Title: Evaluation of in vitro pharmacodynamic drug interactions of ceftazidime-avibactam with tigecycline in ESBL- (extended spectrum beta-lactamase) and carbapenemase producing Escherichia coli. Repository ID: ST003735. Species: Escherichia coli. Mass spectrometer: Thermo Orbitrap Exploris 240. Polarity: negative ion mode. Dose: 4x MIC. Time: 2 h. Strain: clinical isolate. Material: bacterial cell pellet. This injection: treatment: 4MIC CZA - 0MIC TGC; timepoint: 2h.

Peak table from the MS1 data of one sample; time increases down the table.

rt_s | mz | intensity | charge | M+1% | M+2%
182 | 121.052 | 1.1e5 | - | - | -
182 | 96.057 | 1.1e5 | - | - | -
182 | 138.067 | 1.1e5 | - | - | -
182 | 198.079 | 1.0e5 | - | - | -
182 | 67.030 | 9.6e4 | - | - | -
182 | 107.025 | 9.3e4 | - | - | -
182 | 144.057 | 9.1e4 | - | - | -
182 | 107.038 | 8.9e4 | - | - | -
182 | 172.063 | 8.8e4 | - | - | -
182 | 205.073 | 8.1e4 | - | - | -
182 | 173.084 | 7.9e4 | - | - | -
182 | 175.063 | 7.9e4 | - | - | -
182 | 149.047 | 7.9e4 | - | - | -
182 | 104.026 | 7.5e4 | - | - | -
182 | 177.078 | 7.4e4 | - | - | -
182 | 225.090 | 6.7e4 | - | - | -
182 | 66.010 | 6.6e4 | - | - | -
182 | 116.026 | 6.4e4 | - | - | -
182 | 200.094 | 6.4e4 | - | - | -
182 | 162.068 | 6.3e4 | - | - | -
182 | 687.980 | 2.0e5 | - | - | -
182 | 208.935 | 1.6e5 | - | - | -
182 | 286.912 | 8.3e4 | - | - | -
183 | 229.156 | 1.2e6 | 1 | 11 | -
184 | 106.041 | 1.5e6 | - | - | -
185 | 141.017 | 1.3e6 | - | - | -
185 | 167.837 | 6.5e5 | - | - | -
186 | 149.028 | 4.4e5 | - | - | -
186 | 171.832 | 2.1e5 | - | - | -
186 | 358.145 | 1.7e5 | 1 | 16 | -
186 | 136.863 | 1.5e5 | - | - | -
186 | 421.140 | 1.5e5 | 1 | 24 | -
186 | 394.122 | 9.9e4 | 1 | 19 | 38
187 | 107.036 | 2.6e5 | - | - | -
187 | 124.052 | 2.2e5 | - | - | -
187 | 132.057 | 2.0e5 | - | - | -
187 | 118.041 | 1.1e5 | - | - | -
187 | 147.068 | 8.2e4 | - | - | -
187 | 122.036 | 7.6e4 | - | - | -
188 | 107.045 | 2.1e5 | - | - | -
188 | 157.052 | 1.1e5 | - | - | -
188 | 65.999 | 1.1e5 | - | - | -
188 | 171.068 | 1.0e5 | - | - | -
188 | 180.924 | 8.2e4 | - | - | -
190 | 61.018 | 2.2e6 | - | - | -
190 | 73.030 | 1.1e6 | - | - | -
191 | 146.966 | 1.1e6 | - | - | -
191 | 129.056 | 6.2e5 | - | - | -
191 | 196.853 | 7.6e4 | - | - | -
191 | 136.863 | 1.4e5 | - | - | -
193 | 194.856 | 1.6e5 | - | - | -
193 | 174.060 | 9.6e4 | - | - | -
193 | 393.200 | 9.4e4 | - | - | -
193 | 221.875 | 6.0e4 | - | - | -
195 | 141.017 | 1.2e6 | - | - | -
196 | 106.041 | 1.6e6 | - | - | -
196 | 129.056 | 1.5e6 | 1 | 7 | -
196 | 403.220 | 9.7e4 | 1 | 20 | -
197 | 99.009 | 4.8e5 | - | - | -
197 | 159.068 | 1.3e5 | - | - | -
197 | 213.090 | 7.3e4 | - | - | -
197 | 235.954 | 6.2e4 | - | - | -
197 | 388.074 | 5.9e4 | - | - | -
198 | 167.837 | 5.4e5 | - | - | -
198 | 340.225 | 1.7e5 | 1 | 22 | -
198 | 203.940 | 6.7e4 | - | - | -
198 | 61.018 | 2.2e6 | - | - | -
198 | 141.017 | 1.3e6 | - | - | -
199 | 134.073 | 8.8e4 | - | - | -
200 | 65.015 | 1.1e6 | 1 | 2 | -
200 | 109.041 | 7.3e5 | - | - | -
200 | 107.036 | 4.9e5 | - | - | -
200 | 91.030 | 4.6e5 | - | - | -
200 | 145.052 | 4.3e5 | - | - | -
200 | 124.052 | 3.9e5 | - | - | -
200 | 107.045 | 3.7e5 | - | - | -
200 | 132.057 | 3.6e5 | - | - | -
200 | 68.014 | 2.9e5 | - | - | -
200 | 130.041 | 2.6e5 | - | - | -
200 | 133.052 | 2.4e5 | - | - | -
200 | 92.025 | 2.2e5 | - | - | -
200 | 65.999 | 2.1e5 | - | - | -
200 | 120.057 | 2.1e5 | - | - | -
200 | 118.041 | 2.0e5 | - | - | -
200 | 171.068 | 1.9e5 | - | - | -
200 | 159.068 | 1.9e5 | - | - | -
200 | 157.052 | 1.9e5 | - | - | -
200 | 131.036 | 1.7e5 | - | - | -
200 | 186.079 | 1.7e5 | - | - | -
200 | 163.063 | 1.6e5 | - | - | -
200 | 123.057 | 1.6e5 | - | - | -
200 | 82.030 | 1.6e5 | - | - | -
200 | 148.052 | 1.6e5 | - | - | -
200 | 134.036 | 1.5e5 | - | - | -
200 | 147.068 | 1.5e5 | - | - | -
200 | 121.052 | 1.3e5 | - | - | -
200 | 105.046 | 1.3e5 | - | - | -
200 | 110.036 | 1.3e5 | - | - | -
200 | 136.052 | 1.2e5 | - | - | -
200 | 138.067 | 1.2e5 | - | - | -
200 | 150.067 | 1.1e5 | - | - | -
200 | 122.036 | 1.1e5 | - | - | -
200 | 67.030 | 1.0e5 | - | - | -
200 | 97.041 | 1.0e5 | - | - | -
200 | 144.057 | 9.7e4 | - | - | -
200 | 172.063 | 9.5e4 | - | - | -
200 | 95.025 | 8.8e4 | - | - | -
200 | 96.057 | 8.7e4 | - | - | -
200 | 107.025 | 8.2e4 | - | - | -
200 | 175.063 | 8.0e4 | - | - | -
200 | 116.026 | 7.4e4 | - | - | -
200 | 104.026 | 6.6e4 | - | - | -
200 | 90.010 | 6.0e4 | - | - | -
200 | 84.029 | 5.8e4 | - | - | -
201 | 131.035 | 4.8e5 | 1 | 8 | -
201 | 179.038 | 1.3e5 | - | - | -
201 | 99.009 | 1.0e6 | 1 | 4 | -
202 | 73.030 | 1.1e6 | - | - | -
202 | 109.041 | 5.1e5 | 1 | 6 | -
202 | 145.052 | 3.0e5 | - | - | -
202 | 107.036 | 3.0e5 | - | - | -
202 | 124.052 | 2.7e5 | - | - | -
202 | 132.057 | 2.5e5 | - | - | -
202 | 171.068 | 2.4e5 | - | - | -
202 | 157.052 | 1.9e5 | - | - | -
202 | 130.041 | 1.8e5 | - | - | -
202 | 163.063 | 1.5e5 | - | - | -
202 | 118.041 | 1.5e5 | - | - | -
202 | 133.052 | 1.5e5 | - | - | -
202 | 159.068 | 1.5e5 | - | - | -
202 | 186.079 | 1.4e5 | - | - | -
202 | 65.999 | 1.3e5 | - | - | -
202 | 147.068 | 1.2e5 | - | - | -
202 | 198.079 | 1.1e5 | - | - | -
202 | 205.073 | 8.7e4 | - | - | -
202 | 149.047 | 5.8e4 | - | - | -
203 | 213.038 | 6.6e4 | - | - | -
203 | 286.912 | 1.1e5 | - | - | -
204 | 337.097 | 8.4e4 | - | - | -
205 | 162.042 | 1.9e5 | - | - | -
205 | 172.958 | 1.6e5 | - | - | -
205 | 313.931 | 6.4e4 | - | - | -
205 | 251.059 | 2.3e5 | - | - | -
206 | 196.994 | 8.0e4 | - | - | -
208 | 186.079 | 1.3e5 | - | - | -
208 | 213.090 | 9.9e4 | - | - | -
208 | 159.068 | 9.4e4 | - | - | -
208 | 293.151 | 8.8e4 | 1 | 25 | -
208 | 205.073 | 6.6e4 | - | - | -
208 | 61.018 | 2.1e6 | - | - | -
209 | 319.008 | 5.7e4 | - | - | -
210 | 61.018 | 2.2e6 | - | - | -
210 | 275.104 | 3.3e5 | 1 | 16 | -
210 | 107.045 | 1.3e5 | - | - | -
210 | 110.036 | 7.2e4 | - | - | -
210 | 338.100 | 6.0e4 | - | - | -
211 | 330.204 | 1.9e5 | 1 | 16 | -
211 | 232.925 | 1.2e5 | - | - | -
211 | 247.112 | 8.7e4 | - | - | -
211 | 208.935 | 2.1e5 | - | - | -
211 | 325.166 | 1.7e5 | 1 | 16 | -
211 | 190.055 | 8.6e4 | 1 | 23 | -
213 | 179.038 | 1.5e5 | - | - | -
213 | 346.027 | 6.2e4 | - | - | -
213 | 107.036 | 2.0e5 | - | - | -
213 | 171.068 | 1.8e5 | - | - | -
213 | 107.045 | 1.4e5 | - | - | -
213 | 145.052 | 1.3e5 | - | - | -
213 | 130.041 | 9.1e4 | - | - | -
213 | 194.974 | 7.1e4 | - | - | -
215 | 61.018 | 2.2e6 | - | - | -
215 | 136.863 | 1.3e5 | - | - | -
215 | 210.932 | 7.4e4 | - | - | -
215 | 179.038 | 1.4e5 | - | - | -
216 | 73.030 | 1.2e6 | - | - | -
216 | 167.837 | 4.9e5 | - | - | -
216 | 141.017 | 1.3e6 | - | - | -
217 | 107.045 | 1.9e5 | - | - | -
217 | 148.052 | 9.1e4 | - | - | -
217 | 136.052 | 8.5e4 | - | - | -
217 | 715.004 | 8.4e4 | - | - | -
218 | 109.041 | 4.0e5 | - | - | -
218 | 107.036 | 2.2e5 | - | - | -
218 | 145.052 | 2.1e5 | - | - | -
218 | 132.057 | 2.0e5 | - | - | -
218 | 120.057 | 1.3e5 | - | - | -
218 | 159.068 | 1.0e5 | - | - | -
218 | 65.999 | 9.7e4 | - | - | -
218 | 123.057 | 8.2e4 | - | - | -
218 | 131.036 | 8.0e4 | - | - | -
218 | 134.036 | 7.8e4 | - | - | -
218 | 147.068 | 7.5e4 | - | - | -
218 | 121.052 | 7.5e4 | - | - | -
218 | 138.067 | 7.4e4 | - | - | -
218 | 134.073 | 7.2e4 | - | - | -
218 | 110.036 | 7.0e4 | - | - | -
218 | 151.026 | 2.3e6 | - | - | -
218 | 326.173 | 7.4e4 | - | - | -
220 | 136.863 | 1.2e5 | - | - | -
220 | 141.017 | 1.3e6 | - | - | -
220 | 132.868 | 5.2e5 | - | - | -
220 | 171.832 | 1.2e5 | - | - | -
221 | 159.068 | 7.7e4 | - | - | -
222 | 61.018 | 2.2e6 | - | - | -
223 | 214.022 | 5.7e5 | - | - | -
223 | 171.068 | 2.0e5 | - | - | -
223 | 236.004 | 1.1e5 | - | - | -
223 | 212.094 | 6.4e4 | - | - | -
224 | 108.020 | 4.2e5 | 1 | 6 | -
224 | 250.952 | 3.0e5 | 1 | 6 | -
225 | 73.030 | 1.3e6 | - | - | -
225 | 157.124 | 4.8e5 | - | - | -
225 | 325.042 | 4.6e5 | 1 | 11 | -
225 | 341.016 | 2.0e5 | 1 | 16 | 9
225 | 303.060 | 9.7e4 | - | - | -
225 | 364.982 | 8.6e4 | - | - | -
225 | 233.029 | 8.2e4 | - | - | -
225 | 152.023 | 3.5e5 | - | - | -
225 | 145.052 | 2.1e5 | - | - | -
225 | 248.925 | 1.9e5 | - | - | -
225 | 250.923 | 1.0e5 | - | - | -
226 | 393.153 | 1.1e5 | 1 | 18 | -
226 | 445.210 | 8.7e4 | 1 | 26 | -
226 | 707.494 | 6.0e4 | - | - | -
226 | 182.032 | 1.2e5 | - | - | -
227 | 196.011 | 1.4e5 | - | - | -
228 | 171.068 | 2.7e5 | - | - | -
228 | 124.052 | 2.1e5 | - | - | -
228 | 186.114 | 1.4e5 | - | - | -
228 | 213.089 | 1.3e5 | - | - | -
228 | 118.041 | 1.2e5 | - | - | -
228 | 225.090 | 1.1e5 | - | - | -
228 | 205.073 | 9.9e4 | - | - | -
228 | 173.083 | 9.1e4 | - | - | -
228 | 183.068 | 8.5e4 | - | - | -
228 | 210.079 | 8.4e4 | - | - | -
228 | 175.063 | 8.4e4 | - | - | -
228 | 200.094 | 7.5e4 | - | - | -
228 | 694.988 | 7.0e4 | - | - | -
228 | 212.094 | 6.8e4 | - | - | -
228 | 184.063 | 6.6e4 | - | - | -
228 | 202.074 | 6.3e4 | - | - | -
228 | 67.030 | 6.2e4 | - | - | -
228 | 237.090 | 5.8e4 | - | - | -
228 | 109.041 | 4.2e5 | - | - | -
228 | 91.030 | 2.7e5 | - | - | -
228 | 107.036 | 2.5e5 | - | - | -
228 | 145.052 | 2.3e5 | - | - | -
228 | 132.057 | 2.1e5 | - | - | -
228 | 186.079 | 2.1e5 | - | - | -
228 | 157.052 | 2.0e5 | - | - | -
228 | 159.068 | 2.0e5 | - | - | -
228 | 163.063 | 1.6e5 | - | - | -
228 | 198.079 | 1.6e5 | - | - | -
228 | 130.041 | 1.4e5 | - | - | -
228 | 92.025 | 1.2e5 | - | - | -
228 | 172.063 | 1.1e5 | - | - | -
228 | 133.052 | 1.1e5 | - | - | -
228 | 148.052 | 1.0e5 | - | - | -
228 | 147.068 | 9.7e4 | - | - | -
228 | 136.052 | 9.3e4 | - | - | -
228 | 82.030 | 8.8e4 | - | - | -
228 | 131.036 | 8.8e4 | - | - | -
228 | 189.078 | 8.7e4 | - | - | -
228 | 65.999 | 8.3e4 | - | - | -
228 | 105.046 | 8.2e4 | - | - | -
228 | 161.083 | 7.7e4 | - | - | -
228 | 121.052 | 7.6e4 | - | - | -
228 | 150.067 | 7.2e4 | - | - | -
228 | 190.074 | 7.2e4 | - | - | -
228 | 134.036 | 7.1e4 | - | - | -
228 | 107.025 | 6.9e4 | - | - | -
228 | 138.067 | 6.8e4 | - | - | -
228 | 185.083 | 6.6e4 | - | - | -
228 | 216.089 | 6.2e4 | - | - | -
228 | 144.057 | 6.0e4 | - | - | -
228 | 194.974 | 6.0e4 | - | - | -
228 | 134.072 | 5.9e4 | - | - | -
228 | 162.067 | 5.8e4 | - | - | -
229 | 132.868 | 4.8e5 | - | - | -
229 | 674.476 | 9.0e4 | - | - | -
229 | 483.246 | 6.7e4 | 1 | 26 | -
229 | 293.151 | 5.8e4 | - | - | -
230 | 304.115 | 7.4e5 | 1 | 12 | -
230 | 277.096 | 1.3e5 | 1 | 18 | -
231 | 160.936 | 9.3e4 | - | - | -
231 | 61.018 | 2.2e6 | - | - | -
231 | 132.868 | 5.2e5 | - | - | -
231 | 179.035 | 8.7e4 | - | - | -
231 | 135.012 | 6.5e4 | - | - | -
231 | 176.039 | 6.2e4 | - | - | -
233 | 701.995 | 9.9e4 | - | - | -
233 | 66.010 | 5.9e4 | - | - | -
233 | 130.041 | 1.4e5 | - | - | -
234 | 131.036 | 1.1e5 | - | - | -
234 | 122.036 | 8.1e4 | - | - | -
235 | 141.017 | 1.3e6 | - | - | -
235 | 73.030 | 1.2e6 | - | - | -
235 | 694.487 | 9.4e4 | - | - | -
236 | 169.834 | 5.1e5 | - | - | -
236 | 61.018 | 2.1e6 | - | - | -
236 | 171.832 | 1.9e5 | - | - | -
236 | 136.863 | 1.3e5 | - | - | -
236 | 61.989 | 1.2e5 | - | - | -
237 | 73.030 | 1.1e6 | - | - | -
237 | 134.895 | 3.4e5 | - | - | -
238 | 348.160 | 2.8e5 | 1 | 15 | 6
238 | 286.912 | 7.0e4 | - | - | -
238 | 232.925 | 1.1e5 | - | - | -
238 | 215.140 | 6.9e4 | - | - | -
239 | 411.156 | 9.7e4 | 1 | 23 | -
240 | 132.868 | 5.0e5 | - | - | -
241 | 61.018 | 2.1e6 | - | - | -
241 | 134.895 | 3.3e5 | - | - | -
241 | 194.856 | 6.3e4 | - | - | -
242 | 167.837 | 5.2e5 | - | - | -
242 | 136.863 | 1.2e5 | - | - | -
243 | 157.124 | 4.8e5 | - | - | -
243 | 117.056 | 1.5e5 | - | - | -
243 | 107.036 | 1.5e5 | - | - | -
243 | 145.052 | 1.1e5 | - | - | -
243 | 141.017 | 1.3e6 | - | - | -
243 | 186.079 | 1.0e5 | - | - | -
244 | 61.018 | 2.0e6 | - | - | -
245 | 167.837 | 4.8e5 | - | - | -
246 | 173.829 | 8.0e4 | - | - | -
246 | 61.018 | 2.1e6 | - | - | -
246 | 389.205 | 6.0e4 | - | - | -
247 | 65.015 | 1.0e6 | 1 | 3 | -
247 | 91.030 | 3.9e5 | - | - | -
247 | 326.209 | 1.4e5 | 1 | 17 | -
247 | 131.036 | 1.4e5 | - | - | -
247 | 227.104 | 1.3e5 | 1 | 12 | -
247 | 107.025 | 9.3e4 | - | - | -
247 | 67.030 | 7.4e4 | - | - | -
247 | 175.063 | 7.1e4 | - | - | -
247 | 144.057 | 7.0e4 | - | - | -
247 | 66.010 | 6.9e4 | - | - | -
247 | 116.026 | 6.5e4 | - | - | -
248 | 83.025 | 1.1e6 | 1 | 4 | -
248 | 109.041 | 4.8e5 | - | - | -
248 | 145.052 | 3.0e5 | - | - | -
248 | 107.036 | 3.0e5 | - | - | -
248 | 132.057 | 2.7e5 | - | - | -
248 | 124.052 | 2.6e5 | - | - | -
248 | 107.045 | 2.5e5 | - | - | -
248 | 68.014 | 2.2e5 | - | - | -
248 | 130.041 | 1.9e5 | - | - | -
248 | 92.025 | 1.8e5 | - | - | -
248 | 157.052 | 1.7e5 | - | - | -
248 | 120.057 | 1.7e5 | - | - | -
248 | 118.041 | 1.6e5 | - | - | -
248 | 133.052 | 1.6e5 | - | - | -
248 | 186.079 | 1.6e5 | - | - | -
248 | 163.063 | 1.5e5 | - | - | -
248 | 159.068 | 1.3e5 | - | - | -
248 | 148.052 | 1.2e5 | - | - | -
248 | 82.030 | 1.1e5 | - | - | -
248 | 121.052 | 1.1e5 | - | - | -
248 | 123.057 | 1.1e5 | - | - | -
248 | 147.068 | 9.8e4 | - | - | -
248 | 105.046 | 9.6e4 | - | - | -
248 | 150.067 | 9.6e4 | - | - | -
248 | 134.072 | 9.5e4 | - | - | -
248 | 134.036 | 9.4e4 | - | - | -
248 | 65.999 | 9.1e4 | - | - | -
248 | 136.052 | 9.1e4 | - | - | -
248 | 122.036 | 9.0e4 | - | - | -
248 | 97.041 | 8.7e4 | - | - | -
248 | 110.036 | 8.3e4 | - | - | -
248 | 138.067 | 7.4e4 | - | - | -
248 | 173.083 | 6.8e4 | - | - | -
248 | 189.078 | 6.2e4 | - | - | -
248 | 96.057 | 6.0e4 | - | - | -
248 | 158.082 | 7.9e4 | - | - | -
249 | 171.068 | 2.1e5 | - | - | -
249 | 172.063 | 8.6e4 | - | - | -
249 | 213.090 | 8.6e4 | - | - | -
249 | 198.079 | 8.0e4 | - | - | -
249 | 194.974 | 7.2e4 | - | - | -
249 | 225.090 | 7.2e4 | - | - | -
249 | 203.940 | 6.7e4 | - | - | -
249 | 163.908 | 6.2e4 | - | - | -
249 | 205.073 | 6.1e4 | - | - | -
249 | 200.094 | 5.7e4 | - | - | -
250 | 283.069 | 3.1e5 | 1 | 12 | -
250 | 208.935 | 1.5e5 | - | - | -
250 | 136.863 | 1.4e5 | - | - | -
250 | 131.036 | 6.9e4 | - | - | -
251 | 379.184 | 6.7e4 | - | - | -
251 | 316.188 | 1.7e5 | 1 | 16 | -
252 | 105.002 | 1.4e5 | - | - | -
253 | 302.796 | 5.9e4 | - | - | -
254 | 132.868 | 5.5e5 | - | - | -
255 | 106.041 | 1.7e6 | - | - | -
255 | 167.837 | 4.7e5 | - | - | -
255 | 180.053 | 6.0e4 | - | - | -
255 | 87.009 | 2.6e5 | - | - | -
255 | 145.052 | 1.2e5 | - | - | -
256 | 141.017 | 1.3e6 | - | - | -
